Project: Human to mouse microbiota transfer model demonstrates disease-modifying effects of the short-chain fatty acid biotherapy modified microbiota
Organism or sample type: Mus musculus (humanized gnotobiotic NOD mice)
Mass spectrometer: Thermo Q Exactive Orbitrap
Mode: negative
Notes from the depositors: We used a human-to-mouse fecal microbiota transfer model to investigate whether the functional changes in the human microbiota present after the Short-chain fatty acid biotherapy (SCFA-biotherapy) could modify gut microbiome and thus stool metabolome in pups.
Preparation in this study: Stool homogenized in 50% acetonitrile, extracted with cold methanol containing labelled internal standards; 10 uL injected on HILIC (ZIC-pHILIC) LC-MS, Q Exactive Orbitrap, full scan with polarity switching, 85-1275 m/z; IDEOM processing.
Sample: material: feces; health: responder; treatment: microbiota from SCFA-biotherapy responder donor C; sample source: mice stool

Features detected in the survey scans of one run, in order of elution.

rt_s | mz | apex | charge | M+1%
187 | 460.2405 | 5.3e5 | - | -
187 | 381.3369 | 3.9e5 | - | -
187 | 278.7268 | 3.8e5 | - | -
187 | 96.9572 | 3.0e5 | - | -
188 | 527.3039 | 1.5e6 | - | -
188 | 739.5065 | 1.4e6 | - | -
188 | 495.3485 | 8.7e5 | - | -
188 | 449.2473 | 7.2e5 | - | -
188 | 448.7423 | 6.6e5 | - | -
188 | 654.5136 | 5.9e5 | - | -
188 | 326.7265 | 3.7e5 | - | -
188 | 474.7582 | 3.6e5 | - | -
189 | 573.4513 | 2.2e6 | - | -
189 | 591.4617 | 2.2e6 | 1 | 42
189 | 588.4677 | 1.3e6 | - | -
189 | 631.4916 | 8.5e5 | - | -
189 | 589.4450 | 7.5e5 | - | -
189 | 564.3382 | 6.7e5 | - | -
190 | 567.4611 | 2.4e6 | - | -
190 | 574.4517 | 1.9e6 | - | -
190 | 639.4960 | 1.7e6 | - | -
190 | 365.3419 | 1.4e6 | - | -
190 | 616.4610 | 1.1e6 | - | -
190 | 286.2221 | 1.1e6 | - | -
190 | 489.2756 | 9.9e5 | - | -
190 | 569.4751 | 7.8e5 | - | -
190 | 592.2935 | 6.9e5 | - | -
191 | 566.3510 | 2.0e6 | - | -
191 | 453.3580 | 9.6e5 | - | -
191 | 428.3163 | 8.9e5 | - | -
191 | 459.3446 | 8.6e5 | - | -
192 | 563.3342 | 2.3e6 | - | -
192 | 525.3238 | 1.6e6 | - | -
192 | 653.5093 | 1.4e6 | - | -
192 | 429.3729 | 1.2e6 | - | -
192 | 481.3314 | 9.5e5 | - | -
192 | 549.3208 | 9.0e5 | - | -
192 | 594.4812 | 2.0e6 | - | -
192 | 394.3321 | 1.1e6 | - | -
192 | 446.3348 | 9.5e5 | - | -
193 | 463.2888 | 2.0e6 | - | -
193 | 441.2990 | 2.0e6 | - | -
194 | 523.3049 | 2.5e6 | - | -
194 | 496.3127 | 1.4e6 | - | -
198 | 247.1353 | 2.6e6 | - | -
198 | 355.2846 | 2.5e6 | - | -
198 | 265.1476 | 2.3e6 | - | -
223 | 185.1546 | 2.3e6 | - | -
224 | 454.2653 | 2.6e6 | - | -
224 | 375.2541 | 2.0e6 | - | -
226 | 583.2915 | 2.6e6 | - | -
226 | 255.1965 | 2.0e6 | - | -
230 | 394.2263 | 2.3e6 | - | -
232 | 261.1777 | 2.0e6 | - | -
237 | 247.1620 | 2.5e6 | - | -
237 | 459.3751 | 2.4e6 | - | -
238 | 475.3403 | 2.1e6 | - | -
239 | 628.3220 | 2.1e6 | - | -
239 | 397.2585 | 1.6e6 | - | -
240 | 426.1964 | 1.7e6 | - | -
240 | 275.1485 | 2.4e6 | - | -
240 | 369.2645 | 2.3e6 | - | -
241 | 637.5368 | 2.5e6 | - | -
241 | 320.7298 | 2.0e6 | - | -
241 | 311.1861 | 1.9e6 | - | -
242 | 582.2810 | 2.4e6 | - | -
243 | 197.1183 | 2.1e6 | - | -
244 | 227.1286 | 2.4e6 | - | -
245 | 315.1272 | 2.5e6 | - | -
246 | 477.3054 | 1.8e6 | - | -
247 | 391.1794 | 1.5e6 | - | -
248 | 327.2484 | 2.0e6 | - | -
249 | 183.1025 | 1.9e6 | - | -
250 | 440.2678 | 1.8e6 | - | -
250 | 269.1757 | 1.7e6 | - | -
250 | 225.1855 | 1.6e6 | - | -
251 | 487.3067 | 2.4e6 | - | -
251 | 325.2375 | 2.1e6 | - | -
251 | 369.2273 | 2.0e6 | - | -
251 | 378.1372 | 1.8e6 | - | -
253 | 328.2191 | 1.8e6 | - | -
253 | 493.3307 | 1.7e6 | - | -
253 | 367.2121 | 1.7e6 | - | -
253 | 195.0859 | 1.7e6 | - | -
254 | 322.6179 | 2.4e6 | - | -
254 | 380.1530 | 2.1e6 | - | -
254 | 285.2702 | 1.5e6 | - | -
255 | 510.2528 | 2.1e6 | - | -
255 | 214.1892 | 1.5e6 | - | -
256 | 581.3248 | 1.7e6 | - | -
256 | 271.1333 | 1.3e6 | - | -
257 | 389.2487 | 1.6e6 | - | -
258 | 275.1486 | 2.6e6 | - | -
258 | 287.6116 | 1.9e6 | - | -
258 | 472.3510 | 1.8e6 | - | -
258 | 225.1602 | 1.2e6 | - | -
259 | 248.0922 | 2.5e6 | - | -
259 | 450.2614 | 2.4e6 | - | -
259 | 497.2912 | 2.1e6 | - | -
259 | 277.1565 | 2.0e6 | - | -
259 | 475.3721 | 1.6e6 | - | -
259 | 377.2328 | 2.4e6 | - | -
260 | 359.2791 | 1.9e6 | - | -
260 | 285.2068 | 1.9e6 | - | -
260 | 513.2724 | 1.6e6 | - | -
261 | 514.2432 | 2.0e6 | - | -
261 | 247.1619 | 1.6e6 | - | -
262 | 449.3262 | 2.3e6 | - | -
262 | 583.2921 | 1.7e6 | - | -
262 | 445.3321 | 1.6e6 | - | -
262 | 307.1906 | 1.1e6 | - | -
263 | 477.3063 | 1.4e6 | - | -
264 | 459.3752 | 2.3e6 | - | -
264 | 199.1157 | 2.0e6 | - | -
264 | 255.1598 | 2.0e6 | - | -
264 | 235.1700 | 1.8e6 | - | -
264 | 333.1475 | 1.2e6 | - | -
265 | 302.5986 | 2.3e6 | - | -
265 | 283.2060 | 2.0e6 | - | -
265 | 582.2821 | 1.4e6 | - | -
266 | 392.2883 | 2.3e6 | - | -
266 | 257.1655 | 2.2e6 | - | -
266 | 251.2014 | 2.0e6 | - | -
266 | 304.1165 | 1.8e6 | - | -
266 | 341.1960 | 1.8e6 | - | -
266 | 394.2290 | 1.8e6 | - | -
266 | 244.6239 | 1.7e6 | - | -
266 | 279.6141 | 1.7e6 | - | -
267 | 399.2752 | 1.5e6 | - | -
268 | 551.3049 | 1.8e6 | - | -
268 | 277.2329 | 1.7e6 | - | -
268 | 277.2012 | 1.7e6 | - | -
268 | 158.1264 | 1.5e6 | - | -
268 | 437.2881 | 1.5e6 | - | -
269 | 532.3015 | 2.5e6 | - | -
269 | 395.1642 | 2.4e6 | - | -
269 | 375.2745 | 1.9e6 | - | -
269 | 463.3035 | 1.6e6 | - | -
269 | 330.2353 | 2.4e6 | - | -
269 | 325.2016 | 2.3e6 | - | -
269 | 234.6111 | 1.4e6 | - | -
270 | 371.2434 | 1.9e6 | - | -
270 | 247.1344 | 1.6e6 | - | -
271 | 269.1758 | 1.8e6 | - | -
271 | 383.2064 | 1.1e6 | - | -
272 | 442.2806 | 1.7e6 | - | -
273 | 512.8346 | 2.1e6 | 2 | 103
273 | 389.2512 | 1.8e6 | - | -
273 | 325.2387 | 1.5e6 | - | -
274 | 354.2727 | 2.1e6 | - | -
275 | 296.1588 | 2.2e6 | - | -
275 | 447.3111 | 1.8e6 | - | -
275 | 471.3129 | 1.6e6 | - | -
275 | 324.6335 | 1.4e6 | - | -
276 | 519.3265 | 2.3e6 | - | -
276 | 182.0456 | 2.3e6 | - | -
276 | 520.8333 | 2.2e6 | - | -
276 | 517.2837 | 2.1e6 | - | -
276 | 375.2748 | 1.9e6 | - | -
276 | 473.3289 | 1.7e6 | - | -
277 | 304.1172 | 1.9e6 | - | -
277 | 619.2964 | 1.5e6 | - | -
278 | 303.0906 | 2.3e6 | - | -
278 | 425.2895 | 2.5e6 | - | -
278 | 289.1113 | 2.5e6 | - | -
278 | 277.1562 | 2.0e6 | - | -
278 | 197.1180 | 1.7e6 | - | -
278 | 521.3346 | 1.5e6 | - | -
278 | 142.0998 | 1.3e6 | - | -
278 | 237.1240 | 1.1e6 | - | -
279 | 487.2885 | 1.9e6 | - | -
279 | 229.1551 | 1.5e6 | - | -
280 | 450.2963 | 2.4e6 | - | -
280 | 466.2941 | 2.2e6 | - | -
280 | 458.2762 | 2.2e6 | - | -
280 | 429.2475 | 2.1e6 | - | -
280 | 327.1809 | 2.1e6 | - | -
280 | 522.2454 | 2.1e6 | - | -
280 | 401.2172 | 1.9e6 | - | -
280 | 441.1941 | 1.8e6 | - | -
280 | 329.1970 | 1.8e6 | - | -
280 | 391.2109 | 1.7e6 | - | -
280 | 203.0834 | 1.7e6 | - | -
280 | 565.3224 | 1.7e6 | - | -
280 | 309.2066 | 1.7e6 | - | -
280 | 601.2864 | 1.6e6 | - | -
280 | 582.2806 | 1.6e6 | - | -
280 | 317.1502 | 1.5e6 | - | -
280 | 442.1950 | 1.5e6 | - | -
280 | 405.2239 | 1.4e6 | - | -
280 | 187.0969 | 1.4e6 | - | -
280 | 300.1932 | 1.3e6 | - | -
280 | 209.0824 | 1.2e6 | - | -
280 | 211.0978 | 1.2e6 | - | -
280 | 353.1732 | 1.1e6 | - | -
281 | 528.2628 | 2.6e6 | - | -
281 | 583.2933 | 2.5e6 | - | -
281 | 353.1960 | 2.5e6 | - | -
281 | 128.0351 | 2.4e6 | - | -
281 | 485.2205 | 2.2e6 | - | -
